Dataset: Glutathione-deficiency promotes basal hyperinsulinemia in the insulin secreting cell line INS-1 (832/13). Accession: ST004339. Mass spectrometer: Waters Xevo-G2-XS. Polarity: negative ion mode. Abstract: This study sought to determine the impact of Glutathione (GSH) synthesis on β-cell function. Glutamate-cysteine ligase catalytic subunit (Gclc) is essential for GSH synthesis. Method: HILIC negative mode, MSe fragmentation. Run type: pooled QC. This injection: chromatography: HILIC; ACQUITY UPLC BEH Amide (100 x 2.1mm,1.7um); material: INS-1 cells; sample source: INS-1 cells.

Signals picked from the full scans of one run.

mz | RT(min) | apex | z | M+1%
1014.811 | 2.30 | 5.0e3 | - | -
597.252 | 2.30 | 3.5e3 | - | -
375.032 | 2.30 | 3.3e3 | - | -
673.478 | 2.31 | 6.8e4 | 1 | 38
659.461 | 2.31 | 1.7e4 | - | -
313.237 | 2.31 | 1.5e4 | - | -
858.544 | 2.31 | 1.3e4 | - | -
873.577 | 2.31 | 1.2e4 | - | -
705.468 | 2.31 | 9.3e3 | 1 | 39
417.241 | 2.31 | 8.3e3 | 1 | 34
657.450 | 2.31 | 7.5e3 | - | -
420.259 | 2.31 | 4.0e3 | - | -
329.234 | 2.31 | 3.8e3 | - | -
433.242 | 2.31 | 2.7e3 | - | -
665.419 | 2.31 | 2.4e3 | - | -
643.434 | 2.33 | 3.1e4 | 1 | 50
710.476 | 2.33 | 2.7e4 | 1 | 48
755.485 | 2.33 | 1.5e4 | - | -
265.049 | 2.33 | 1.5e4 | - | -
667.435 | 2.33 | 1.1e4 | - | -
307.109 | 2.33 | 8.8e3 | - | -
860.545 | 2.33 | 6.8e3 | - | -
335.218 | 2.33 | 5.0e3 | - | -
582.319 | 2.33 | 4.2e3 | - | -
558.318 | 2.33 | 3.6e3 | - | -
287.997 | 2.33 | 3.2e3 | - | -
919.594 | 2.33 | 2.7e3 | - | -
751.534 | 2.35 | 6.3e4 | - | -
712.494 | 2.35 | 6.1e4 | - | -
552.272 | 2.35 | 3.3e4 | 1 | 32
617.419 | 2.35 | 1.4e4 | 1 | 38
556.304 | 2.35 | 1.3e4 | 1 | 38
429.332 | 2.35 | 1.1e4 | 1 | 27
619.435 | 2.35 | 9.7e3 | - | -
781.505 | 2.35 | 9.1e3 | - | -
658.425 | 2.35 | 8.1e3 | - | -
684.467 | 2.35 | 6.8e3 | - | -
262.084 | 2.35 | 5.5e3 | - | -
415.316 | 2.35 | 5.5e3 | - | -
500.278 | 2.35 | 5.3e3 | - | -
